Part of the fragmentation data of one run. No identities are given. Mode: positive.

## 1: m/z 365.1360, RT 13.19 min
m/z (Th)  Int.
54.9815  4
87.0399  4
153.1627  4
215.9204  28
215.9335  58
301.6821  5
330.9701  4
365.1363  100

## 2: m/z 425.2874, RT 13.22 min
m/z (Th)  Int.
53.9715  2
115.9735  2
119.9693  2
122.9029  2
146.8858  2
189.9461  2
211.8024  2
248.9792  2
425.2877  100

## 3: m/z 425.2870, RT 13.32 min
m/z (Th)  Int.
63.0224  2
70.0947  2
71.8807  2
79.0145  2
92.8667  2
123.9866  2
135.9699  2
155.8269  2
186.9020  2
218.8516  8
218.8651  16
251.2415  2
320.9622  2
333.0785  2
425.2875  100

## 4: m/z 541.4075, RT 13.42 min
m/z (Th)  Int.
74.1038  3
134.0901  3
215.1886  13
215.2011  77
359.1761  3
385.0745  3
448.3041  3
541.4078  100

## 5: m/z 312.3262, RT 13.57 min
m/z (Th)  Int.
96.1153  1
100.1126  2
116.1070  1
156.9518  1
179.9361  1
209.0999  1
213.0914  2
239.1490  1
312.3262  100

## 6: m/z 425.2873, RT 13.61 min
m/z (Th)  Int.
73.9121  3
80.9216  2
83.8959  2
176.8785  2
219.0016  16
219.0153  10
239.1497  2
425.2875  100

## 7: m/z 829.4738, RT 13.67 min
m/z (Th)  Int.
76.8997  6
79.8965  6
83.9945  6
122.1507  6
224.8189  6
268.2820  7
291.1930  32
301.7037  7
315.2971  6
454.5217  6
477.8430  6
542.1889  8
579.8192  6
581.0295  6
603.4600  100

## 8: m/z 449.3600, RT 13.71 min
m/z (Th)  Int.
64.0054  4
66.0939  4
69.0034  6
69.0494  5
137.1440  4
150.0249  5
180.0531  5
215.2163  26
215.2292  97
366.7634  4
375.1926  4
449.3606  100

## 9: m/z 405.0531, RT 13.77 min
m/z (Th)  Int.
102.0213  2
123.9879  2
178.8667  2
185.0427  3
301.6804  4
328.0142  23
346.7219  3
350.1426  3
405.0534  100

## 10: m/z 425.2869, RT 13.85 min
m/z (Th)  Int.
99.9497  3
118.0261  3
125.9683  3
133.0861  3
233.8116  3
425.2878  100

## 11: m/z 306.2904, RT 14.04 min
m/z (Th)  Int.
54.0826  2
99.9884  1
123.8966  2
123.9641  1
125.1077  3
306.2905  100

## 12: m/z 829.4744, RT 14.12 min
m/z (Th)  Int.
93.0168  5
95.0048  5
129.8733  6
170.9453  5
173.1395  5
197.8277  6
220.9144  10
220.9283  31
220.9435  11
220.9538  11
220.9634  11
220.9739  6
291.1930  21
353.6957  5
365.2307  16
511.6687  6
540.5121  7
603.4603  100

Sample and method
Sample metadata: run type: blank; method: laboratory 8
Dataset: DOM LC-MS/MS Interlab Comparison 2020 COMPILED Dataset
